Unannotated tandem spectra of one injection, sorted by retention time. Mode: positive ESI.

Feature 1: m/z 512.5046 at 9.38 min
strong (>30%): 494.4916 495.4986 175.9559 284.2969 509.2615 256.2560
medium (5-30%): 251.1322 257.2482 510.2312 491.5236 365.0636 509.5497 184.8993 393.1844 228.2259 237.1397 271.0910 271.2170

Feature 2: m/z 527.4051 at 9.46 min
strong (>30%): 527.4045
medium (5-30%): 327.2282 245.1463 299.1999 525.3101 226.9514 209.0823 328.2314 195.9698 337.1089 87.9763 137.0569 167.1427 153.0903 190.9040
weak (<5%): 286.9946 329.2328 360.1456

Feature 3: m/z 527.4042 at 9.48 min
strong (>30%): 527.4052 327.2259
medium (5-30%): 245.1466 328.2299 273.1786 246.1520
weak (<5%): 299.1960 525.8469 250.2437 525.3524 525.3056 251.1280 87.0454 292.0987 415.2299 338.1040 339.1458 525.2296

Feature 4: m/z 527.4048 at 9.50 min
strong (>30%): 527.4059 245.1493
medium (5-30%): 327.2241 299.1971 246.1522 123.0472 328.2296 436.9513 273.1799
weak (<5%): 87.9773 169.0962 193.1220 387.7587 226.9392 105.0040 263.9617 524.5354 181.0805

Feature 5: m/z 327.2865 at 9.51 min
strong (>30%): 90.9775 158.9641
medium (5-30%): 191.0173 291.1915 325.1598 207.1172 325.1934 286.1125 263.2433 97.0989 173.9314 197.0556 190.8960 239.0843 121.1026 227.0958 309.1677 165.1657

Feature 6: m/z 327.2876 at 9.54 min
strong (>30%): 90.9765 158.9650
medium (5-30%): 325.1577 90.9588 191.0180 104.0083 190.9694 126.9282 190.8938 300.0467 324.9867 107.9698 255.1167 308.9275 245.2296 168.0264 197.0701 109.0787

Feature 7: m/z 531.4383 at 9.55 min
strong (>30%): 531.4434 226.9505
medium (5-30%): 436.9476 90.9762 529.4008 158.9596 191.0139 514.8282 263.2363 337.1221 263.1168 337.1009 507.3459 291.1131 437.9570 105.0030 167.0356 229.1926

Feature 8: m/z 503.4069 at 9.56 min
strong (>30%): 503.4062 457.2762
medium (5-30%): 331.2608 501.3851 501.3298 233.0330 390.2197 365.1336 238.9781 420.9660 89.9956 283.1516 300.9700 291.1507 366.9732 421.0497 501.8335 181.0575

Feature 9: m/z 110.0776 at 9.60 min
strong (>30%): 83.0653 92.0551

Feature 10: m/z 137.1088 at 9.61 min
strong (>30%): 137.1066
medium (5-30%): 120.0815 97.0774
weak (<5%): 93.0327

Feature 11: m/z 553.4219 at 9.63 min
strong (>30%): 550.6304 553.4171 551.6321 87.0443
medium (5-30%): 325.2095 273.1787 298.3480 169.1037 337.1077 216.9224 274.1861 551.3423 133.0832 158.9625 299.1939 323.1113 509.3901 209.1143

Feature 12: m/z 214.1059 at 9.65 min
strong (>30%): 172.0892 153.0867 186.0979 189.0090 90.9724 170.1034

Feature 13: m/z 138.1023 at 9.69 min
strong (>30%): 138.1016
medium (5-30%): 98.0648

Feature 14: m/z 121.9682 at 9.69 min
strong (>30%): 121.9672
medium (5-30%): 95.0600
weak (<5%): 80.9395

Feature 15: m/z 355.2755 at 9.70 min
strong (>30%): 355.2797
medium (5-30%): 353.1764 216.9160 158.9590 294.0959 218.9300 182.0833 318.0934 189.0094 226.9516 253.1439 141.0915 148.9336 337.2364 335.1869 87.9813 175.1331 313.1679

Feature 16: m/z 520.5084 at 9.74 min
strong (>30%): 264.2685 520.5148
medium (5-30%): 226.9620 517.3843 265.2685 517.3530 252.2807 263.9609 431.9812 282.2909 458.7893 191.0306 282.2499 165.0947 328.9440 87.9758 182.0882 309.9676

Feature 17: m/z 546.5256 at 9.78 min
strong (>30%): 546.5296 337.1042 226.9575 264.2662 543.3802 282.2824 347.2448 169.0313 234.0750 235.0117 264.2329 378.9073 219.0927 543.4117 369.2030 203.0604 266.9172 316.1898

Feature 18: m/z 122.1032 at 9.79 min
strong (>30%): 95.0558 83.0615 118.9388

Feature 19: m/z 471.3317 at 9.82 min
strong (>30%): 471.3297 337.1026
medium (5-30%): 338.1055 234.0299 295.8999 326.8854 175.1350 80.9527 469.2393 191.0237 294.9315 101.0708 168.9889 178.0207 270.9812 277.0656 345.2568 117.0897

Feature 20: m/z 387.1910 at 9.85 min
strong (>30%): 385.2539 152.0053 385.2067 169.0327 123.0383
medium (5-30%): 186.9808 288.1046 80.9484 111.0672 191.0187 214.9883 341.1960 105.0032 385.2977 256.1114 216.9253 321.2136 168.0322

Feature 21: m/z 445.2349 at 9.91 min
strong (>30%): 445.2378 443.3327
medium (5-30%): 389.1678 399.2328 195.9723 263.9544 443.2229 338.1150 379.1521 175.1315
weak (<5%): 273.1639 184.8947 237.1255 331.9551 183.0591 158.9628 226.9449 333.1024

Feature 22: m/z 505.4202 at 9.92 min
strong (>30%): 505.4225 503.2810
medium (5-30%): 233.0231 337.1078 457.2841 339.1300 205.1127 381.1929 443.2716 199.0960 494.2475 211.0948 206.8877 226.9475 503.4761 144.0244 170.0273 502.2985

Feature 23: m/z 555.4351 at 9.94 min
strong (>30%): 555.4379 553.3409
medium (5-30%): 273.1777 327.2267 553.8426 328.2250 226.9532 553.2693 87.0441 552.6272 337.1026 216.9275 191.0207 117.0877 239.1456 553.6531 380.0036
weak (<5%): 239.1027

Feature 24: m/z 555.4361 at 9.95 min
strong (>30%): 555.4364 327.2259
medium (5-30%): 553.3475 273.1806 553.8428 328.2307 274.1827 552.6418 553.2810
weak (<5%): 87.0426 90.9762 365.1417 486.9707 322.9745 183.2058 158.9631 553.2349 226.9478

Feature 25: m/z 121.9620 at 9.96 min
strong (>30%): 121.9644
weak (<5%): 83.0611 107.0663

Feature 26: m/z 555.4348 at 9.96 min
strong (>30%): 555.4343 327.2253
medium (5-30%): 273.1805 553.3529 553.8467
weak (<5%): 552.6365 195.9676 553.2712 337.1067 87.0424 299.1943 80.9481 355.1754 551.6130 274.1893 553.7104 360.0152 200.9662

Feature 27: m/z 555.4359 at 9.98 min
strong (>30%): 555.4353
medium (5-30%): 327.2267 273.1793 553.3463 328.2330
weak (<5%): 274.1848 299.1964 553.8573 552.6356 551.6392 185.0264 301.2010 553.2971 87.0445 285.0186 218.9140 552.3293 195.0983

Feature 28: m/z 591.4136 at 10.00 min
strong (>30%): 555.4366
medium (5-30%): 327.2271 273.1790 588.9044 588.5466 556.4321 588.3737 337.1110 80.9474 589.3593 589.3114 328.2370 588.5902 589.5605 555.3223 391.9159 184.8876 207.1378

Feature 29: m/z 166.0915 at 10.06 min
strong (>30%): 124.0866
medium (5-30%): 148.0866 125.0832 83.0609
weak (<5%): 84.0458 149.0865 107.0560 123.0682 147.0868 124.0539

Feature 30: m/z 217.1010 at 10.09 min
strong (>30%): 217.1040
medium (5-30%): 90.9770 80.9483
weak (<5%): 132.0050 176.1090 118.0648 133.0718 136.0843 147.9933 174.1037 173.9878

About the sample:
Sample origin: Homo sapiens
MS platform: impact
Time: day 2
Method: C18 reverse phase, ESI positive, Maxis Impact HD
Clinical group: healthy
Extract: ethanol-water (9:1)
Material: feces
Data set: Malawi Legume Study
Accession: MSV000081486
